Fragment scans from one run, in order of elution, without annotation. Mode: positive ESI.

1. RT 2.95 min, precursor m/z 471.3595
high [> 30 %]	418.250 362.188
mid [10–30 %]	363.188
low [≤ 10 %]	419.250 306.120 57.069

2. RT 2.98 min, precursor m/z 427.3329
high [> 30 %]	427.338 341.007 129.095 249.140 67.052
mid [10–30 %]	158.960 192.102 385.242 383.976 310.276 238.136 189.057 412.328 248.142
low [≤ 10 %]	343.007

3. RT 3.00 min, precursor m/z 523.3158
high [> 30 %]	523.320
low [≤ 10 %]	508.424 177.108 507.418 491.360 311.171 507.447 272.236 313.313 161.113 93.071 246.147 463.299 80.929 520.556 365.268

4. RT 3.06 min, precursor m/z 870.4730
high [> 30 %]	870.485
low [≤ 10 %]	652.315 219.182 756.352 101.061 814.424 407.347 261.169 717.828 600.945 599.503 218.046 670.094 575.485 596.239 601.921 718.204 665.832 479.271 757.369 788.020 596.265 462.291 559.284 607.294 840.473 641.478 316.146

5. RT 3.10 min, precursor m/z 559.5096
high [> 30 %]	223.058 515.307 248.093
mid [10–30 %]	371.457 377.328

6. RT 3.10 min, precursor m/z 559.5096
high [> 30 %]	559.514
mid [10–30 %]	174.004 384.323
low [≤ 10 %]	441.277 297.162 207.033 478.168 221.083 504.105 450.338 557.340 430.370 200.062 444.340 493.264 543.411 387.310 347.809

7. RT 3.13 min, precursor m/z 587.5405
high [> 30 %]	557.284

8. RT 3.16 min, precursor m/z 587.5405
high [> 30 %]	587.548
low [≤ 10 %]	480.896

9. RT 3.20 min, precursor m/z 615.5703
high [> 30 %]	615.578 305.266
low [≤ 10 %]	151.095 279.201 297.083 279.227 379.304 506.343 74.103 359.284 316.105 601.328

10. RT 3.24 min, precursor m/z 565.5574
high [> 30 %]	565.565
low [≤ 10 %]	310.312 299.300 327.333 281.294 396.278 254.247 309.328 282.282 113.130 430.909 308.241 216.217 283.275 284.291 229.208 230.209 117.092 361.297 371.085 129.986 547.563 550.560 223.073

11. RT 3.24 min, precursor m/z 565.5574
high [> 30 %]	565.563 299.306 281.292 310.307 327.336 254.244 282.280
mid [10–30 %]	311.307 300.308 309.326 328.337 256.258 283.281 117.089
low [≤ 10 %]	310.276 81.069 267.194 301.312 194.113 291.247 285.299 257.207 57.032 226.952 549.434 402.300 333.184 153.133

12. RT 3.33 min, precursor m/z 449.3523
high [> 30 %]	449.356
mid [10–30 %]	89.062 293.256 435.359
low [≤ 10 %]	432.404 251.180

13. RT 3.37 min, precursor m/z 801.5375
high [> 30 %]	89.057 488.422 356.073 521.306 353.787 221.078
mid [10–30 %]	455.135 105.066 509.359 664.458 485.383 489.433 574.208
low [≤ 10 %]	117.095 798.224

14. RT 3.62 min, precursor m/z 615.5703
high [> 30 %]	615.578
mid [10–30 %]	355.076
low [≤ 10 %]	371.097 373.102 356.069 281.241 246.244 266.998 302.253 372.102 72.092 297.073 105.020 95.087 303.265 357.076 228.233 320.353 282.050 283.052 162.092 611.594 247.244 336.307 376.277 599.490 285.001

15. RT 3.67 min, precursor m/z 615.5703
high [> 30 %]	615.577
low [≤ 10 %]	70.100 371.098 315.889 345.237 255.152 316.233 355.069 291.312 289.149 613.271 611.763 562.010 355.374 563.318 242.279 247.255 612.457 265.274 372.109 246.239 279.238 503.337 298.078

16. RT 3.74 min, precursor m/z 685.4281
high [> 30 %]	685.438

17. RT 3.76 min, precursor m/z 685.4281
high [> 30 %]	685.438

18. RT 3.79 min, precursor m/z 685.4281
high [> 30 %]	685.436
low [≤ 10 %]	685.558 685.622

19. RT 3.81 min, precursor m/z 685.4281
high [> 30 %]	685.436
low [≤ 10 %]	383.402

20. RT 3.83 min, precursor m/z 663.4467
high [> 30 %]	495.265 439.199 496.269
mid [10–30 %]	57.071 440.204 383.141 551.328 497.264
low [≤ 10 %]	327.073 441.201 384.153 552.331 553.337 384.132

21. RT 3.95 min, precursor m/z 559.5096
high [> 30 %]	559.517
low [≤ 10 %]	60.055

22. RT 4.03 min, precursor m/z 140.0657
high [> 30 %]	140.067 96.080
mid [10–30 %]	53.001
low [≤ 10 %]	58.064 98.915 96.920 97.050 83.936 81.051 114.876 84.079 112.087 57.933

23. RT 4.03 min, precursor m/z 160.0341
high [> 30 %]	116.047 160.038
mid [10–30 %]	60.080
low [≤ 10 %]	103.042 132.869 68.049

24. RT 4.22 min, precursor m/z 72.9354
high [> 30 %]	56.941 72.938
mid [10–30 %]	55.932

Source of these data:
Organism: Antarctic bacteria
Mass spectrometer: Agilent QTOF
Preparation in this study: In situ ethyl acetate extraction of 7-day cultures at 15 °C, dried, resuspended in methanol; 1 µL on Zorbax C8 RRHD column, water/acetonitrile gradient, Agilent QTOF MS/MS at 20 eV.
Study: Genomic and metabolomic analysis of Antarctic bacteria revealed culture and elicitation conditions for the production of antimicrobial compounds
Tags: Metabolome, Antarctic, Bacteria
